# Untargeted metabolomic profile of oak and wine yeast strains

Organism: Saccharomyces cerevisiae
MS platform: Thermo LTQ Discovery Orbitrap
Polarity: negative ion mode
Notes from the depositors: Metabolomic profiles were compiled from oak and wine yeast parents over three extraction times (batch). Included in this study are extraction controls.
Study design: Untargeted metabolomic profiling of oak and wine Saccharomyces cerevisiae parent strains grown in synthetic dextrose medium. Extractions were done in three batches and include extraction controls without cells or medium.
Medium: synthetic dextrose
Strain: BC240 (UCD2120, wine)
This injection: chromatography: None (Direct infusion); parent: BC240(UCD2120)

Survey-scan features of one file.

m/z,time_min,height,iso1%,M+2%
256.865,0.36,3.7e4,-,-
288.876,0.36,3.5e4,-,-
656.181,0.37,5.2e5,-,-
326.558,0.37,1.8e5,-,-
656.089,0.37,1.7e5,-,-
164.045,0.37,1.1e5,-,-
270.849,0.37,8.4e4,-,-
72.921,0.37,5.6e4,-,-
655.875,0.37,5.3e4,-,-
72.910,0.37,5.0e4,-,-
194.034,0.37,4.2e4,-,-
221.104,0.37,3.9e4,-,-
290.843,0.38,7.2e4,-,-
656.213,0.39,2.8e5,-,-
164.060,0.39,8.6e4,-,-
195.807,0.39,5.4e4,-,-
72.901,0.39,4.4e4,-,-
656.424,0.39,3.4e5,-,-
656.270,0.39,3.0e5,-,-
656.153,0.39,3.0e5,-,-
332.999,0.39,4.0e4,-,-
368.821,0.39,3.2e4,-,-
137.028,0.40,1.1e6,-,-
236.862,0.40,3.5e5,-,-
326.525,0.40,2.1e5,-,-
164.107,0.40,8.7e4,-,-
336.818,0.40,5.1e4,-,-
178.060,0.40,2.8e4,-,-
656.554,0.41,4.7e5,-,-
656.588,0.41,3.6e5,-,-
656.629,0.41,3.1e5,-,-
192.995,0.41,1.5e5,-,-
72.958,0.41,1.0e5,-,-
320.844,0.41,9.4e4,-,-
358.800,0.41,8.9e4,-,-
279.003,0.41,4.4e4,-,-
326.498,0.41,3.6e4,-,-
326.516,0.42,1.7e5,-,-
656.877,0.42,1.1e5,-,-
318.901,0.42,9.7e4,-,-
164.157,0.42,7.2e4,-,-
198.906,0.42,7.1e4,-,-
147.068,0.42,5.5e4,-,-
164.229,0.42,2.8e4,-,-
656.823,0.43,2.8e5,-,-
656.933,0.43,1.5e5,-,-
657.038,0.43,1.3e5,-,-
211.061,0.43,1.0e5,-,-
485.715,0.43,4.0e4,-,-
326.531,0.43,2.2e5,-,-
115.017,0.43,1.1e5,-,-
196.963,0.43,8.4e4,-,-
164.044,0.43,7.0e4,-,-
292.828,0.43,5.1e4,-,-
154.916,0.43,4.3e4,-,-
225.008,0.43,2.9e4,-,-
220.888,0.44,6.7e5,-,-
656.131,0.44,2.8e5,-,-
276.854,0.44,1.4e5,-,-
164.022,0.44,1.2e5,-,-
159.007,0.44,1.1e5,-,-
164.051,0.44,6.8e4,-,-
230.950,0.44,6.8e4,-,-
72.935,0.44,5.5e4,-,-
72.882,0.44,5.2e4,-,-
72.883,0.44,4.6e4,-,-
344.824,0.44,3.8e4,-,-
278.852,0.44,3.7e4,-,-
656.180,0.45,2.3e5,-,-
655.660,0.45,7.7e4,-,-
164.015,0.45,7.3e4,-,-
164.037,0.45,7.1e4,-,-
163.960,0.45,6.4e4,-,-
72.892,0.45,5.5e4,-,-
354.833,0.45,4.9e4,-,-
72.899,0.45,4.4e4,-,-
72.897,0.45,4.0e4,-,-
656.418,0.46,3.0e5,-,-
656.056,0.46,2.4e5,-,-
164.063,0.46,8.7e4,-,-
164.103,0.46,6.8e4,-,-
332.853,0.46,5.7e4,-,-
326.509,0.46,5.7e4,-,-
164.010,0.46,5.2e4,-,-
679.316,0.46,4.8e4,-,-
274.869,0.46,3.2e4,-,-
197.029,0.46,2.9e4,-,-
342.826,0.47,1.7e5,-,-
164.071,0.47,9.6e4,-,-
163.995,0.47,6.0e4,-,-
72.922,0.47,5.9e4,-,-
72.924,0.47,5.3e4,-,-
163.989,0.47,4.0e4,-,-
348.827,0.47,3.8e4,-,-
326.552,0.47,1.1e5,-,-
116.960,0.47,9.8e4,-,-
326.563,0.47,5.1e4,-,-
199.171,0.47,3.7e4,-,-
60.993,0.47,3.5e4,-,-
160.950,0.48,1.3e5,-,-
72.960,0.48,8.3e4,-,-
164.209,0.48,7.5e4,-,-
164.182,0.48,7.4e4,-,-
72.982,0.48,6.4e4,-,-
439.276,0.48,3.2e4,-,-
656.816,0.49,3.0e5,-,-
254.875,0.49,1.2e5,-,-
164.197,0.49,8.6e4,-,-
72.949,0.49,7.0e4,-,-
679.333,0.49,5.6e4,-,-
72.991,0.49,3.8e4,-,-
398.793,0.49,3.5e4,-,-
73.006,0.49,2.7e4,-,-
656.679,0.50,4.1e5,-,-
656.898,0.50,2.0e5,-,-
164.163,0.50,9.5e4,-,-
164.144,0.50,7.8e4,-,-
164.188,0.50,7.6e4,-,-
72.962,0.50,7.0e4,-,-
304.870,0.50,7.0e4,-,-
72.974,0.50,5.0e4,-,-
72.985,0.50,3.5e4,-,-
308.928,0.50,3.4e4,-,-
164.126,0.51,1.0e5,-,-
72.965,0.51,6.2e4,-,-
188.904,0.51,3.7e4,-,-
317.025,0.51,3.3e4,-,-
656.538,0.51,4.3e5,-,-
656.484,0.51,3.9e5,-,-
656.581,0.51,3.7e5,-,-
164.140,0.51,1.1e5,-,-
72.943,0.51,7.7e4,-,-
72.951,0.52,9.0e4,-,-
72.981,0.52,7.4e4,-,-
164.216,0.52,6.5e4,-,-
269.249,0.52,4.3e4,-,-
73.001,0.52,3.1e4,-,-
656.858,0.53,3.2e5,-,-
326.525,0.53,2.1e5,-,-
72.989,0.53,7.0e4,-,-
164.246,0.53,6.4e4,-,-
72.978,0.53,6.2e4,-,-
72.998,0.53,4.5e4,-,-
150.948,0.53,2.7e4,-,-
656.436,0.54,4.6e5,-,-
655.997,0.54,1.3e5,98,-
164.108,0.54,6.9e4,-,-
655.922,0.54,6.0e4,-,-
679.361,0.54,5.8e4,-,-
164.024,0.54,4.5e4,-,-
128.036,0.54,2.9e4,-,-
656.722,0.55,3.5e5,-,-
164.153,0.55,1.1e5,-,-
326.504,0.55,9.7e4,-,-
72.953,0.55,7.9e4,-,-
72.963,0.55,6.4e4,-,-
172.930,0.55,4.8e4,-,-
326.517,0.55,2.0e5,-,-
656.944,0.55,1.4e5,-,-
164.231,0.55,6.4e4,-,-
225.009,0.55,4.9e4,-,-
81.630,0.55,2.8e4,-,-
656.599,0.56,4.4e5,-,-
656.168,0.56,1.8e5,166,-
164.111,0.56,9.7e4,-,-
164.057,0.56,7.0e4,-,-
77.970,0.56,5.0e4,-,-
72.916,0.56,4.7e4,-,-
419.400,0.56,2.6e4,-,-
656.457,0.57,4.4e5,-,-
656.404,0.57,3.5e5,-,-
656.301,0.57,3.5e5,-,-
164.050,0.57,8.6e4,-,-
164.066,0.57,8.6e4,-,-
164.093,0.57,6.9e4,-,-
72.910,0.57,5.9e4,-,-
655.972,0.57,5.4e4,-,-
145.099,0.57,3.9e4,-,-
164.017,0.57,3.6e4,-,-
656.349,0.58,3.7e5,-,-
144.976,0.58,4.5e4,-,-
304.926,0.58,2.9e4,-,-
96.970,0.58,2.7e4,-,-
72.893,0.58,2.4e4,-,-
656.419,0.59,3.3e5,-,-
326.548,0.59,1.3e5,-,-
338.858,0.59,5.1e4,-,-
382.819,0.59,4.9e4,-,-
356.853,0.59,3.6e4,-,-
156.956,0.59,3.5e4,-,-
164.135,0.59,1.1e5,-,-
164.098,0.59,8.2e4,-,-
72.904,0.59,4.0e4,-,-
164.103,0.60,1.1e5,-,-
94.981,0.61,2.2e6,-,-
164.171,0.61,9.6e4,-,-
297.244,0.61,2.9e4,-,-
656.831,0.62,2.9e5,-,-
657.224,0.62,1.3e5,-,-
164.231,0.62,1.3e5,-,-
164.242,0.62,8.8e4,-,-
164.235,0.62,7.6e4,-,-
72.987,0.62,5.7e4,-,-
72.982,0.62,5.0e4,-,-
657.178,0.63,1.7e5,-,-
164.203,0.63,1.0e5,-,-
164.190,0.63,1.0e5,-,-
164.269,0.63,7.8e4,-,-
485.720,0.63,6.3e4,-,-
326.508,0.63,6.0e4,-,-
164.250,0.63,5.9e4,-,-
72.975,0.63,5.8e4,-,-
73.004,0.63,5.8e4,-,-
72.997,0.63,5.5e4,-,-
164.275,0.63,5.3e4,-,-
72.980,0.63,4.8e4,-,-
311.296,0.63,4.7e4,-,-
699.435,0.63,4.3e4,-,-
73.000,0.63,3.8e4,-,-
81.632,0.63,2.7e4,-,-
72.995,0.63,5.6e4,-,-
164.217,0.63,5.5e4,-,-
72.984,0.63,4.6e4,-,-
72.970,0.64,6.4e4,-,-
72.972,0.64,5.2e4,-,-
352.225,0.64,3.3e4,-,-
299.203,0.64,2.7e4,-,-
656.314,0.65,3.5e5,-,-
655.572,0.65,4.4e4,-,-
656.436,0.66,2.0e5,-,-
164.128,0.66,9.6e4,-,-
72.970,0.67,5.7e4,-,-
164.191,0.67,4.7e4,-,-
656.706,0.68,2.9e5,79,-
326.534,0.68,1.8e5,-,-
657.130,0.68,1.3e5,-,-
657.244,0.68,7.9e4,-,-
367.217,0.68,3.2e4,-,-
220.982,0.68,3.1e4,-,-
258.922,0.68,2.9e4,-,-
216.125,0.68,3.1e4,-,-
656.336,0.70,4.5e5,68,-
656.056,0.70,2.0e5,-,-
326.555,0.70,1.7e5,-,-
164.079,0.70,9.9e4,-,-
164.035,0.70,6.6e4,-,-
232.925,0.70,4.9e4,-,-
656.167,0.71,3.5e5,-,-
164.050,0.71,1.1e5,-,-
164.045,0.71,9.4e4,-,-
164.061,0.71,6.9e4,-,-
72.916,0.71,5.7e4,-,-
164.071,0.71,5.1e4,-,-
163.984,0.71,2.8e4,-,-
161.046,0.71,2.8e4,-,-
656.203,0.72,2.8e5,-,-
164.057,0.72,1.0e5,-,-
655.878,0.72,1.0e5,-,-
164.099,0.72,7.7e4,-,-
72.920,0.72,6.8e4,-,-
72.903,0.72,5.9e4,-,-
72.892,0.72,3.0e4,-,-
656.124,0.72,2.4e5,-,-
679.343,0.72,4.9e4,-,-
656.247,0.73,3.5e5,-,-
